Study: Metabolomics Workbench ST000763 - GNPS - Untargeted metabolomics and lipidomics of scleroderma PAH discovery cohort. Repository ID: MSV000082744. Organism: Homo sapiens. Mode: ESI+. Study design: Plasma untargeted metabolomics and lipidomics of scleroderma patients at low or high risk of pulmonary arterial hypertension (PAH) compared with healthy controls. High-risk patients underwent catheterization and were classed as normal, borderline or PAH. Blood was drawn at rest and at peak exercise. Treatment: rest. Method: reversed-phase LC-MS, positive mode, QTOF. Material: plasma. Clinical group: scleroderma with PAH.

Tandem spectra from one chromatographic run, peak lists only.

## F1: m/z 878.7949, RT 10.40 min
strong (>30%): 878.7957
medium (5-30%): 579.5205 578.5132 604.5265 580.5266 577.5080 605.5297 603.5244 581.5300 861.7683
weak (<5%): 576.5065 602.5220 843.7612 601.5143

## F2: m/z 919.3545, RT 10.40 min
strong (>30%): 919.3508 614.8927 613.8892
medium (5-30%): 615.9007 612.8859
weak (<5%): 916.4174

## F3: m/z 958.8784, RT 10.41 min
strong (>30%): 958.8723 102.1292

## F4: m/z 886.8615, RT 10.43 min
strong (>30%): 565.5176 868.8457 589.5171 587.5032 601.5178 869.7529
medium (5-30%): 599.5023 613.5163 630.6188 577.5163 604.6027 612.6085 264.2676 606.6188

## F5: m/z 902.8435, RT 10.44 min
strong (>30%): 603.5255 602.5211 605.5399 604.5369 885.7794 601.5139
medium (5-30%): 600.5061 629.5417 628.5380 578.5219 579.5253 577.5153 867.7697 599.5027

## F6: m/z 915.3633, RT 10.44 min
strong (>30%): 611.8788 610.8721 612.8846
medium (5-30%): 613.8898 609.8652
weak (<5%): 614.8958

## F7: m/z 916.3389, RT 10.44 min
strong (>30%): 916.3362 611.8775 612.8843
medium (5-30%): 613.8890 610.8723
weak (<5%): 614.8900

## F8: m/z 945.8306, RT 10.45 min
strong (>30%): 88.1136
medium (5-30%): 89.1171 928.8712 641.5154 100.1134
weak (<5%): 612.8904 942.7053 604.5518 643.5247

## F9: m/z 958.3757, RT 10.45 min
strong (>30%): 958.3680 88.1137 102.1286
medium (5-30%): 941.7604 955.7368 611.8693
weak (<5%): 627.5181 601.5201 59.0643

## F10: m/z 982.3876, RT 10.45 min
strong (>30%): 982.3873
medium (5-30%): 88.1126 100.1142 965.7632 881.7289 429.0771 626.5285 845.5313 601.5322
weak (<5%): 602.5140 965.6990 599.4881

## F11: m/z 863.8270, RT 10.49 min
strong (>30%): 590.5212 564.5062 566.5217 576.5054 563.5023 578.5201 589.5170 604.5369 565.5178 575.5012
medium (5-30%): 577.5161 603.5339 592.5365 846.7614

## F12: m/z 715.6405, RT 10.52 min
strong (>30%): 370.3538 369.3514
weak (<5%): 698.5934 698.6281 147.1151 161.1315 258.2323 162.1363 150.1413 243.2144 234.2266

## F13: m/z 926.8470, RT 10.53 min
strong (>30%): 603.5332 627.5327 605.5485 909.7867 577.5176 653.5486
medium (5-30%): 625.5174 339.2897 629.5469 891.7734 289.2520 287.2369 315.2676
weak (<5%): 908.8749

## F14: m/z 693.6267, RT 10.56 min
strong (>30%): 371.3580 370.3548 693.6258 372.3620
medium (5-30%): 369.3512
weak (<5%): 676.6019 161.1322 162.1358

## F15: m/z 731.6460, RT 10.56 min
strong (>30%): 731.6492
medium (5-30%): 59.0631
weak (<5%): 184.0717 410.3739 58.0726 184.0637

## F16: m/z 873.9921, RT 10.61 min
strong (>30%): 574.5857 576.5057 600.5057 856.8410 786.6001 369.3481 575.5099 599.5087 576.5951
medium (5-30%): 602.5323 575.4868 856.7650 602.6240 573.4845

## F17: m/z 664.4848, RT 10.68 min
strong (>30%): 369.3510
medium (5-30%): 629.5337 367.3370 608.3939
weak (<5%): 647.4348 647.5749 563.3941 161.1315 496.2681 577.4346 271.2364 552.3246 124.9742 313.2761

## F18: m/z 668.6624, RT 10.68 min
strong (>30%): 370.3546 371.3581 369.3512
weak (<5%): 161.1322 147.1165 244.2133 162.1357

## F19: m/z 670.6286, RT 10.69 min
strong (>30%): 670.6280 371.3580 372.3596 370.3533
medium (5-30%): 373.3641 369.3510
weak (<5%): 162.1348 244.2131 148.1201 234.2233 246.2242 260.2461 161.1332 149.1284

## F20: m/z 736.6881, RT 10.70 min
strong (>30%): 736.6907 88.1137
medium (5-30%): 701.5655 431.2802
weak (<5%): 88.0770 683.5623 719.5920 179.0042 719.7256 367.1676

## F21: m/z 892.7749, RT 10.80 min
strong (>30%): 593.5482 857.7061 827.6616 605.5502 591.5367 619.5650 577.5186
medium (5-30%): 575.3796 875.7185 323.0971 565.5150 815.6136 883.7693 579.5214

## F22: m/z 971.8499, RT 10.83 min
strong (>30%): 674.6116 954.8248 672.6000
medium (5-30%): 602.5164 673.6105 600.5049 889.7635 576.5079 579.5336 698.5806 846.5441 88.1135 601.5298 906.6356

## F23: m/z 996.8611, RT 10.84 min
strong (>30%): 996.8568 979.8286
medium (5-30%): 601.5142 697.5692 361.3133 699.5897 979.7337
weak (<5%): 961.8041 871.7670 359.2922 579.5272 961.8368 935.8268 936.7092

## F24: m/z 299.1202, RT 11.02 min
strong (>30%): 187.0009 130.9394 243.0619
medium (5-30%): 88.1136 102.1303 145.1045 180.9758 238.9372 281.2561 199.0721 198.1313 103.1334 212.1330 203.1845

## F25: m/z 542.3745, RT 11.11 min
strong (>30%): 507.3335 542.3732 225.0050
medium (5-30%): 525.3419 235.0278 465.2878 222.9894 495.2967 253.0375 525.3676 524.3596 477.2921 196.9730 241.0021

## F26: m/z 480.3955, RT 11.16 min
strong (>30%): 480.3938 88.1134 89.1168
weak (<5%): 90.1199 372.9702 393.2383

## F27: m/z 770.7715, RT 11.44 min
strong (>30%): 770.7700 753.7448
medium (5-30%): 475.5222 447.4919
weak (<5%): 492.5497 277.2154 473.5046 296.2581 305.2485 111.1174 125.1329 97.1021 464.5190

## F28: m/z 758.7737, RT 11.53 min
strong (>30%): 758.7731 741.7469 461.5081
medium (5-30%): 184.0729 478.5337
weak (<5%): 279.2313 557.6022 298.2733 629.6281 97.1017 125.1331 111.1176 503.4774 517.4918

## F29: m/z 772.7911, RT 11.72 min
strong (>30%): 772.7875 755.7611 475.5229
weak (<5%): 492.5482 279.2304 298.2747 643.6361 571.6167 517.4995 111.1172 125.1322 97.1014

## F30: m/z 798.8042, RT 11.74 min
strong (>30%): 798.7993 781.7764
medium (5-30%): 391.2833 475.5207
weak (<5%): 503.5530 501.5401 305.2460 149.0228 492.5450 611.6448 669.6491 571.6135 279.1593 111.1164

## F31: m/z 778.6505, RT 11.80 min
strong (>30%): 778.6571 743.6198
medium (5-30%): 473.3287 221.0472 761.6309 725.6068 461.2911
weak (<5%): 713.5726 237.0425 760.6492 491.3339 731.5860 193.0161 489.3231

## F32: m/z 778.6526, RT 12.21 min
strong (>30%): 778.6564 743.6214
medium (5-30%): 473.3292 221.0477 761.6309 725.6105 461.2937
weak (<5%): 760.6507 237.0415 489.3224 713.5773 731.5900 491.3368 116.1442

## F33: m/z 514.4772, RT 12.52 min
strong (>30%): 514.4828 88.1133 413.2652
weak (<5%): 301.1393 116.1443 436.8093 427.2269 102.1271

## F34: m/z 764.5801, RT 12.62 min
strong (>30%): 764.5706
medium (5-30%): 102.1283 579.5312
weak (<5%): 617.1796 88.1135 413.2661 704.8936 762.1195

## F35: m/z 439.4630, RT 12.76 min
strong (>30%): 88.1132 439.4615
medium (5-30%): 352.3568 102.1283
weak (<5%): 352.2314 338.2171 422.3481 352.2002 89.1159 338.1893 398.2997 379.8517

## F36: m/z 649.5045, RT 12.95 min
strong (>30%): 562.3992 649.5016
medium (5-30%): 88.1135

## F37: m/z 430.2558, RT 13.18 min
strong (>30%): 88.1134 102.1282
medium (5-30%): 345.2404 165.0897 333.2962 384.3273 413.3480 166.0934 222.9019 369.9333
weak (<5%): 413.2813 326.0005 262.9812 343.2052

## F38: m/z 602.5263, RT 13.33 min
strong (>30%): 88.1133
medium (5-30%): 217.1223 525.2169
weak (<5%): 441.3902 384.3136 524.7997 440.3809 542.2719 585.3270 585.3708 413.2777 506.7908 464.8268 524.7482

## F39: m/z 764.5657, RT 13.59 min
strong (>30%): 764.5712
medium (5-30%): 102.1283 579.5334
weak (<5%): 413.2644 88.1135 617.1789

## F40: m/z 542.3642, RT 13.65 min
strong (>30%): 542.3721 507.3348 225.0062
medium (5-30%): 525.3459 495.2991 253.0369 235.0272 477.2898 524.3612 196.9736
weak (<5%): 222.9910 237.0434 525.4017 206.9943

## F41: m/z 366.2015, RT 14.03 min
strong (>30%): 279.0934 88.1132 366.1992
medium (5-30%): 201.0455
weak (<5%): 331.2537 223.1077 279.1800

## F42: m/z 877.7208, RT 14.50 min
strong (>30%): 877.7225
medium (5-30%): 578.5206 604.5358 577.5186 603.5326
weak (<5%): 860.7685 579.5236 817.5474 597.4755 621.4864 575.5004 580.5419 602.5231

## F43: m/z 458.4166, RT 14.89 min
strong (>30%): 88.1134 458.4211
medium (5-30%): 398.2969
weak (<5%): 441.3265 286.1698 398.8671 285.1667 371.2358 373.1665 102.1290

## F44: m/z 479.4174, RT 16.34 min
strong (>30%): 88.1134
medium (5-30%): 89.1164

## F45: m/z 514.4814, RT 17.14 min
strong (>30%): 514.4837 88.1130 413.2646
weak (<5%): 436.8293 102.1277 301.1440 116.1435

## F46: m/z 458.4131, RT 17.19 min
strong (>30%): 88.1130 458.4189
medium (5-30%): 398.2955 441.3142
weak (<5%): 315.1795 397.2887 441.2309 441.3872 286.1693 102.1285

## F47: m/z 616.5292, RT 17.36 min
strong (>30%): 616.5299 102.1282 581.3737
medium (5-30%): 565.3420 599.4448 283.0115 557.1606 297.0234 599.4026 268.9989 498.1450 599.3731 553.3065 551.3277

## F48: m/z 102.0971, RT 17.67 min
strong (>30%): 60.0475 60.0840 58.0681
medium (5-30%): 74.0984 72.0828
weak (<5%): 57.0729 53.0055

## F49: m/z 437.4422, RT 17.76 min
strong (>30%): 88.1130 437.4458
medium (5-30%): 350.3394 377.2448 354.2129 350.2185
weak (<5%): 256.9666 377.2012 102.1281 149.0227 392.2871 420.3068

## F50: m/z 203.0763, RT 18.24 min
strong (>30%): 143.0552 82.9985 101.0087
medium (5-30%): 143.0185 203.0754 173.1047 101.9494 161.0956 186.1205 111.0046 161.0649 144.0571 102.0931 125.0257

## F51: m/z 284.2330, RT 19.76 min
strong (>30%): 88.1133 284.2314
medium (5-30%): 267.1468 239.1442 199.1802 201.1603 183.1128 242.1507 197.1328 127.0859 138.9676 267.1840 242.1842 225.1242
